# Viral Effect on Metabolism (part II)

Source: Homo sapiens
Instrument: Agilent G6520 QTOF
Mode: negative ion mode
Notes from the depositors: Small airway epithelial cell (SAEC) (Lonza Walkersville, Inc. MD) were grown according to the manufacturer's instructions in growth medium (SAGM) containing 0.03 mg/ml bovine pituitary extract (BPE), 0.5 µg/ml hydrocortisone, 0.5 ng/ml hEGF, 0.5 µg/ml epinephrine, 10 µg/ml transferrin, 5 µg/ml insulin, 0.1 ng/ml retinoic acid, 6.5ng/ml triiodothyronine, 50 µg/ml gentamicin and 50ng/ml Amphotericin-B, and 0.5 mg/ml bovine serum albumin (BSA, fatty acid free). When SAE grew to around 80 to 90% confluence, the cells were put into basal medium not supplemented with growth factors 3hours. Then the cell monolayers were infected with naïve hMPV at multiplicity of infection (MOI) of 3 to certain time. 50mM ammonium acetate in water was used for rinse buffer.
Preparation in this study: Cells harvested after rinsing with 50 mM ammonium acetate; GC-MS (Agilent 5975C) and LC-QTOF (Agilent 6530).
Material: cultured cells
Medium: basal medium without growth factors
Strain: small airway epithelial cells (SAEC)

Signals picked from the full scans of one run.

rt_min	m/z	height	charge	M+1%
7.03	444.986	1.3e3	-	-
7.03	439.197	1.3e3	-	-
7.03	176.994	1.3e3	-	-
7.05	230.998	3.1e3	-	-
7.05	539.132	2.9e3	-	-
7.05	199.181	1.4e3	-	-
7.05	241.227	1.4e3	-	-
7.05	158.094	1.3e3	-	-
7.07	280.996	2.2e3	-	-
7.07	143.118	1.9e3	-	-
7.07	435.129	1.8e3	-	-
7.07	220.077	1.7e3	-	-
7.07	219.005	1.5e3	-	-
7.07	279.018	1.3e3	-	-
7.08	225.091	3.4e3	-	-
7.08	211.079	2.9e3	-	-
7.08	168.058	2.9e3	-	-
7.08	227.213	2.4e3	-	-
7.08	380.986	1.7e3	-	-
7.08	235.192	1.5e3	-	-
7.10	833.240	2.3e3	1	33
7.10	594.970	1.7e3	-	-
7.10	723.148	1.2e3	-	-
7.12	273.015	1.2e3	-	-
7.13	269.247	3.7e3	-	-
7.13	430.984	1.8e3	-	-
7.13	228.204	1.4e3	-	-
7.13	426.156	1.4e3	-	-
7.15	650.223	2.6e3	-	-
7.15	359.069	1.8e3	-	-
7.17	180.993	2.6e3	-	-
7.17	143.107	2.6e3	-	-
7.18	348.117	1.6e3	-	-
7.18	666.189	1.3e3	1	64
7.20	330.101	2.8e3	-	-
7.20	498.136	1.6e3	-	-
7.20	146.174	1.3e3	-	-
7.22	220.065	2.0e3	-	-
7.22	455.179	1.6e3	-	-
7.22	265.028	1.3e3	-	-
7.22	262.073	1.2e3	-	-
7.23	391.093	1.5e3	-	-
7.23	267.074	1.2e3	-	-
7.25	249.038	3.7e3	-	-
7.25	202.053	1.8e3	-	-
7.27	211.067	3.1e3	-	-
7.27	287.100	1.8e3	-	-
7.27	192.070	1.4e3	-	-
7.27	264.049	1.2e3	-	-
7.30	498.222	1.4e3	-	-
7.32	430.979	1.8e3	-	-
7.32	483.170	1.6e3	-	-
7.32	494.970	1.6e3	-	-
7.32	275.104	1.4e3	-	-
7.33	209.069	3.9e3	-	-
7.33	289.073	1.9e3	-	-
7.33	119.135	1.3e3	-	-
7.35	359.131	1.8e3	-	-
7.37	293.178	2.2e3	-	-
7.38	271.084	3.8e3	-	-
7.38	687.168	2.5e3	1	27
7.38	341.010	1.7e3	-	-
7.38	253.020	1.7e3	-	-
7.40	129.089	1.9e3	-	-
7.40	331.081	1.6e3	-	-
7.40	300.113	1.3e3	-	-
7.42	855.221	1.4e3	-	-
7.43	519.118	4.1e3	-	-
7.43	117.057	2.6e3	-	-
7.45	247.053	4.0e3	-	-
7.45	330.112	2.7e3	-	-
7.45	985.316	2.1e3	1	42
7.47	375.119	4.2e3	1	25
7.47	74.025	3.4e3	-	-
7.50	233.046	3.8e3	-	-
7.50	541.110	3.2e3	-	-
7.50	650.217	2.8e3	-	-
7.50	435.114	1.8e3	-	-
7.50	359.133	1.6e3	-	-
7.53	230.040	1.3e3	-	-
7.55	225.078	3.5e3	-	-
7.55	288.982	1.7e3	-	-
7.55	709.160	1.7e3	1	36
7.57	315.116	3.8e3	-	-
7.57	121.029	2.5e3	-	-
7.57	265.022	1.5e3	-	-
7.58	253.021	1.6e3	-	-
7.58	142.021	1.4e3	-	-
7.58	881.025	1.4e3	-	-
7.60	257.047	3.5e3	-	-
7.60	156.028	2.0e3	-	-
7.60	498.127	1.3e3	-	-
7.60	480.970	1.2e3	-	-
7.62	211.066	3.0e3	-	-
7.62	130.992	2.5e3	-	-
7.62	235.181	1.8e3	-	-
7.62	344.985	1.3e3	-	-
7.62	337.097	1.3e3	-	-
7.63	839.246	3.4e3	1	39
7.63	116.963	2.5e3	-	-
7.63	264.056	2.3e3	-	-
7.63	479.016	1.4e3	-	-
7.65	144.996	2.7e3	-	-
7.65	122.968	2.0e3	-	-
7.65	1007.297	1.7e3	1	49
7.67	289.069	3.0e3	-	-
7.67	401.096	2.6e3	-	-
7.67	365.081	2.1e3	-	-
7.67	1091.281	1.4e3	-	-
7.67	483.167	1.4e3	-	-
7.67	476.134	1.2e3	-	-
7.68	287.098	2.2e3	-	-
7.68	192.069	1.4e3	-	-
7.70	223.015	2.4e3	-	-
7.70	305.024	1.6e3	-	-
7.70	494.971	1.6e3	-	-
7.70	199.171	1.4e3	-	-
7.72	504.147	4.2e3	1	24
7.72	945.211	2.1e3	-	-
7.72	967.187	1.9e3	-	-
7.72	140.033	1.7e3	-	-
7.72	477.125	1.2e3	-	-
7.73	285.037	3.0e3	-	-
7.73	154.947	2.9e3	-	-
7.73	777.159	2.9e3	1	36
7.73	411.085	2.0e3	-	-
7.73	569.146	1.6e3	-	-
7.73	454.152	1.6e3	-	-
7.73	129.089	1.5e3	-	-
7.73	821.126	1.4e3	-	-
7.73	479.027	1.3e3	-	-
7.75	503.032	2.9e3	1	22
7.75	308.084	2.6e3	-	-
7.75	799.142	2.5e3	1	27
7.75	923.230	2.0e3	-	-
7.75	251.071	2.0e3	-	-
7.75	1113.262	1.2e3	-	-
7.77	631.090	3.2e3	1	25
7.77	188.939	3.1e3	-	-
7.77	653.072	2.5e3	1	33
7.77	221.053	2.4e3	-	-
7.77	415.111	1.6e3	-	-
7.77	498.119	1.4e3	-	-
7.77	587.105	1.4e3	-	-
7.77	255.028	1.2e3	-	-
7.78	526.130	2.5e3	-	-
7.78	150.017	1.8e3	-	-
7.78	544.966	1.5e3	-	-
7.78	220.064	1.4e3	-	-
7.78	327.016	1.3e3	-	-
7.78	269.044	1.2e3	-	-
7.80	378.972	3.7e3	-	-
7.80	344.095	3.6e3	-	-
7.80	413.048	2.2e3	-	-
7.80	445.061	1.5e3	-	-
7.80	198.966	1.4e3	-	-
7.80	262.070	1.3e3	-	-
7.80	694.965	1.2e3	-	-
7.80	204.970	1.2e3	-	-
7.82	569.004	2.2e3	-	-
7.82	366.074	1.8e3	-	-
7.82	439.075	1.5e3	-	-
7.82	173.103	1.5e3	-	-
7.82	194.988	1.5e3	-	-
7.82	693.065	1.3e3	-	-
7.82	275.106	1.2e3	-	-
7.83	323.112	2.2e3	-	-
7.83	418.964	1.6e3	-	-
7.83	512.143	1.6e3	-	-
7.85	181.001	3.4e3	-	-
7.85	347.007	2.1e3	-	-
7.85	405.069	2.0e3	-	-
7.85	494.966	1.7e3	-	-
7.85	339.197	1.4e3	-	-
7.87	563.095	2.2e3	-	-
7.87	490.162	2.0e3	-	-
7.87	355.011	2.0e3	-	-
7.87	444.974	1.6e3	-	-
7.87	983.171	1.4e3	-	-
7.87	406.070	1.3e3	-	-
7.88	417.094	2.9e3	1	34
7.88	548.121	1.8e3	-	-
7.88	439.078	1.7e3	-	-
7.88	469.089	1.4e3	-	-
7.88	794.967	1.3e3	-	-
7.88	311.168	1.2e3	-	-
7.90	230.986	3.3e3	-	-
7.90	707.171	2.8e3	-	-
7.90	583.083	2.8e3	-	-
7.90	447.106	2.1e3	-	-
7.90	200.054	1.9e3	-	-
7.90	667.065	1.8e3	-	-
7.90	689.051	1.7e3	-	-
7.90	294.067	1.5e3	-	-
7.90	835.118	1.4e3	-	-
7.90	560.992	1.2e3	-	-
7.90	341.017	1.2e3	-	-
7.90	497.032	1.2e3	-	-
7.92	211.066	2.4e3	-	-
7.92	521.001	2.4e3	-	-
